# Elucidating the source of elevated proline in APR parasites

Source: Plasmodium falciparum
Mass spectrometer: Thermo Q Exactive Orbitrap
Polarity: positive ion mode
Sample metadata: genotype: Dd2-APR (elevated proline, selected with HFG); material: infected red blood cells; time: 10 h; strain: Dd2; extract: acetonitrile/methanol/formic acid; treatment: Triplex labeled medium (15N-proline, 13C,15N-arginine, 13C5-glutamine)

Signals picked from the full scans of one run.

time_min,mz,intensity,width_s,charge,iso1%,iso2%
0.34,82.053,2.2e7,1,-,-,-
0.37,210.059,1.8e6,3,1,11,5
0.37,142.004,1.1e6,2,-,-,-
0.37,214.081,1.0e6,2,-,-,-
0.38,118.065,6.0e6,2,-,-,-
0.38,141.959,2.4e6,2,-,-,-
0.38,197.173,1.3e6,409,1,9,-
0.38,194.154,1.3e6,69,1,14,-
0.38,159.969,1.2e6,3,-,-,-
0.38,74.096,1.2e6,2,1,3,-
0.38,163.133,1.1e6,12,-,-,-
0.38,139.988,1.0e6,3,-,-,-
0.38,144.982,1.4e6,4,-,-,-
0.40,100.076,1.6e7,2,1,6,-
0.40,182.986,1.9e6,3,1,5,41
0.42,100.076,1.6e7,3,-,-,-
0.50,100.076,1.5e7,5,-,-,-
0.52,141.959,1.1e6,7,-,-,-
0.59,118.066,8.7e5,2,-,-,-
0.62,100.076,1.3e7,10,-,-,-
0.69,182.986,2.8e6,20,-,-,-
0.69,184.986,8.8e5,22,1,6,37
0.70,141.959,1.1e6,14,-,-,-
0.70,172.957,8.2e5,21,1,5,28
0.72,139.988,8.1e5,21,-,-,-
0.79,100.076,1.2e7,1,-,-,-
0.86,100.076,1.2e7,5,-,-,-
0.89,100.076,1.2e7,6,-,-,-
0.98,100.076,1.2e7,5,-,-,-
1.04,100.076,1.1e7,3,-,-,-
1.05,421.026,9.8e5,8,1,22,35
1.08,355.064,1.1e6,7,1,21,3
1.13,100.076,1.1e7,5,-,-,-
1.23,100.076,1.1e7,6,-,-,-
1.34,100.076,1.1e7,8,-,-,-
1.49,605.551,1.4e6,4,1,47,10
1.49,686.573,2.0e6,4,1,47,-
1.49,688.588,1.8e6,4,1,47,20
1.49,645.544,1.3e6,3,1,46,11
1.50,638.573,7.2e6,3,1,46,-
